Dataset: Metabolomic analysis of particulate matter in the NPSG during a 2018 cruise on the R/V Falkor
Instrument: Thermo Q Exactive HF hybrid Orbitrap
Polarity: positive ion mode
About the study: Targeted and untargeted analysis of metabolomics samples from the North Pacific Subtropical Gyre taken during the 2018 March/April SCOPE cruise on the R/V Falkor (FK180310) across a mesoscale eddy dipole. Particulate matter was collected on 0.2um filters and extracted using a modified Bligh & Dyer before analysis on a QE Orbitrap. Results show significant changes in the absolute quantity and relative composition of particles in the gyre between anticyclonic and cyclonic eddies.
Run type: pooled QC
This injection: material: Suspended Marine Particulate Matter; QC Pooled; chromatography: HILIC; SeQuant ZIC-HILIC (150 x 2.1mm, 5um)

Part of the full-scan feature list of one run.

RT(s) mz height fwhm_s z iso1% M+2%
86 151.098 5.8e5 4 - - -
86 136.087 4.5e5 4 - - -
86 114.103 3.7e5 8 - - -
86 113.071 3.5e5 4 - - -
86 154.098 3.4e5 4 - - -
86 138.103 2.9e5 4 - - -
86 181.109 2.7e5 4 - - -
86 163.098 2.4e5 4 - - -
94 111.092 7.6e5 18 - - -
94 126.103 3.8e5 9 - - -
95 304.175 2.5e5 26 - - -
98 118.065 4.6e5 538 1 10 -
101 113.060 4.6e5 35 - - -
107 198.185 2.4e5 11 - - -
108 172.133 2.6e5 26 - - -
112 388.254 3.0e5 7 1 17 -
113 344.228 5.2e5 8 - - -
115 111.092 2.2e6 4 - - -
115 126.103 9.3e5 4 - - -
115 112.087 8.6e5 4 - - -
115 87.092 7.7e5 4 - - -
115 97.077 7.0e5 4 - - -
115 153.114 5.7e5 7 - - -
115 109.076 4.6e5 4 - - -
115 150.103 3.4e5 4 - - -
115 151.098 3.2e5 4 - - -
115 154.098 3.2e5 4 - - -
115 169.108 3.1e5 5 - - -
115 85.077 3.0e5 5 - - -
115 113.071 3.0e5 4 - - -
117 300.202 4.7e5 6 1 11 -
117 226.180 4.3e5 8 1 13 -
117 244.191 2.9e5 8 1 16 -
118 188.958 3.0e5 6 - - -
118 190.957 2.7e5 6 - - -
118 397.912 2.7e5 7 - - -
118 399.911 2.4e5 7 - - -
120 239.149 5.7e5 8 - - -
121 100.076 6.3e5 472 - - -
125 114.092 6.1e5 38 - - -
125 153.091 2.6e5 524 - - -
125 211.133 2.5e5 477 - - -
126 109.102 4.0e5 147 - - -
127 195.123 9.4e5 6 1 9 17
128 155.107 2.4e5 467 - - -
129 138.091 2.7e6 137 1 9 -
129 139.075 3.5e5 517 - - -
129 137.096 3.3e5 514 - - -
131 95.086 5.2e5 147 - - -
131 183.102 5.0e5 146 1 10 -
132 227.128 4.2e5 136 - - -
132 198.149 2.5e5 4 - - -
132 111.092 7.3e6 4 - - -
132 87.092 3.7e6 4 - - -
132 126.103 3.5e6 4 - - -
132 101.071 3.3e6 4 - - -
132 112.087 2.5e6 4 - - -
132 85.077 2.1e6 4 - - -
132 97.077 2.0e6 4 - - -
132 153.114 1.9e6 5 - - -
132 84.056 1.5e6 4 - - -
132 122.072 1.5e6 4 - - -
132 151.097 1.4e6 7 - - -
132 128.082 1.4e6 4 - - -
132 98.072 1.3e6 4 - - -
132 150.103 1.3e6 4 - - -
132 109.076 1.2e6 4 - - -
132 154.098 1.2e6 4 - - -
132 140.082 1.2e6 4 - - -
132 110.072 1.0e6 4 - - -
132 102.067 9.8e5 4 - - -
132 126.066 9.0e5 4 - - -
132 113.071 8.7e5 4 - - -
132 136.087 8.5e5 4 - - -
132 168.113 8.1e5 4 - - -
132 127.087 7.4e5 4 - - -
132 181.109 7.3e5 4 - - -
132 167.093 7.1e5 4 - - -
132 142.098 6.5e5 5 - - -
132 138.103 6.5e5 4 - - -
132 129.102 6.4e5 4 - - -
132 165.114 6.1e5 4 - - -
132 139.098 5.8e5 5 - - -
132 115.087 5.0e5 4 - - -
132 152.082 4.9e5 4 - - -
132 114.067 4.9e5 4 - - -
132 163.098 4.8e5 4 - - -
132 166.098 4.7e5 4 - - -
132 137.082 4.3e5 4 - - -
132 149.082 4.0e5 4 - - -
132 113.108 3.9e5 4 - - -
132 95.061 3.8e5 4 - - -
132 73.077 3.8e5 6 - - -
132 179.093 3.7e5 6 - - -
132 103.087 3.5e5 4 - - -
132 207.124 3.4e5 7 - - -
132 144.077 3.3e5 6 - - -
132 138.066 3.0e5 4 - - -
132 177.114 2.9e5 5 - - -
132 153.077 2.9e5 4 - - -
132 129.066 2.9e5 5 - - -
132 220.119 2.8e5 4 - - -
132 99.092 2.6e5 7 - - -
132 139.087 2.5e5 4 - - -
133 239.139 8.5e5 19 1 16 16
133 132.102 5.0e5 9 - - -
133 168.123 4.2e5 7 - - -
133 185.081 2.5e5 8 - - -
135 152.071 9.5e5 17 1 9 -
142 111.092 1.3e6 4 - - -
142 112.087 6.9e5 4 - - -
142 126.103 6.5e5 4 - - -
142 87.092 5.3e5 4 - - -
142 109.076 4.8e5 4 - - -
142 153.114 4.6e5 5 - - -
142 85.077 4.0e5 5 - - -
142 182.118 4.0e5 25 1 10 -
142 154.097 3.2e5 4 - - -
142 169.108 3.1e5 6 - - -
142 150.103 2.9e5 5 - - -
142 192.124 2.4e5 4 - - -
143 124.041 6.4e5 76 1 6 -
144 239.175 3.1e5 36 - - -
147 111.092 3.5e6 4 - - -
147 101.071 2.6e6 4 - - -
147 87.092 2.5e6 4 - - -
147 126.103 2.2e6 4 - - -
147 85.077 2.0e6 4 - - -
147 112.087 1.7e6 4 - - -
147 84.056 1.4e6 4 - - -
147 130.098 1.4e6 8 - - -
147 153.114 1.2e6 4 - - -
147 98.072 1.1e6 4 - - -
147 97.077 1.1e6 4 - - -
147 128.082 1.1e6 4 - - -
147 102.067 1.0e6 4 - - -
147 114.103 8.5e5 6 - - -
147 169.109 8.4e5 7 - - -
147 154.098 7.4e5 4 - - -
147 109.076 7.3e5 4 - - -
147 122.072 7.1e5 4 - - -
147 140.082 7.0e5 4 - - -
147 113.071 6.6e5 4 - - -
147 150.103 5.7e5 4 - - -
147 155.093 5.4e5 7 - - -
147 127.087 5.3e5 4 - - -
147 73.077 5.1e5 4 - - -
147 168.113 4.8e5 4 - - -
147 117.066 4.4e5 5 - - -
147 115.087 4.3e5 4 - - -
147 181.109 4.2e5 5 - - -
147 114.067 4.1e5 4 - - -
147 103.087 4.0e5 4 - - -
147 139.098 3.8e5 6 - - -
147 89.072 3.8e5 4 - - -
147 100.051 3.7e5 6 - - -
147 167.093 3.6e5 4 - - -
147 136.087 3.6e5 4 - - -
147 138.103 3.5e5 4 - - -
147 70.066 3.3e5 4 - - -
147 195.124 3.1e5 4 - - -
147 152.118 2.6e5 5 - - -
147 131.082 2.4e5 6 - - -
147 129.066 2.4e5 5 - - -
152 123.055 4.4e5 28 - - -
154 111.092 9.0e6 4 - - -
154 126.103 3.8e6 4 - - -
154 87.092 3.0e6 4 - - -
154 112.087 2.4e6 4 - - -
154 153.114 2.2e6 4 - - -
154 101.071 2.2e6 4 - - -
154 97.077 2.0e6 4 - - -
154 114.103 1.7e6 4 - - -
154 85.077 1.4e6 4 - - -
154 169.109 1.4e6 5 - - -
154 109.076 1.2e6 4 - - -
154 150.103 1.2e6 4 - - -
154 154.098 1.2e6 4 - - -
154 140.082 1.0e6 4 - - -
154 128.082 9.9e5 4 - - -
154 122.072 9.9e5 4 - - -
154 98.072 9.8e5 4 - - -
154 168.113 9.3e5 4 - - -
154 110.072 8.5e5 4 - - -
154 129.102 7.7e5 4 - - -
154 138.103 7.6e5 4 - - -
154 181.109 7.4e5 4 - - -
154 192.125 7.2e5 4 - - -
154 102.067 7.1e5 4 - - -
154 113.071 6.7e5 4 - - -
154 136.087 6.7e5 4 - - -
154 127.087 6.6e5 4 - - -
154 155.093 6.5e5 4 - - -
154 84.056 6.4e5 4 - - -
154 152.118 6.3e5 4 - - -
154 165.114 6.2e5 4 - - -
154 167.093 6.2e5 4 - - -
154 139.098 5.7e5 4 - - -
154 195.124 5.4e5 4 - - -
154 115.087 5.1e5 5 - - -
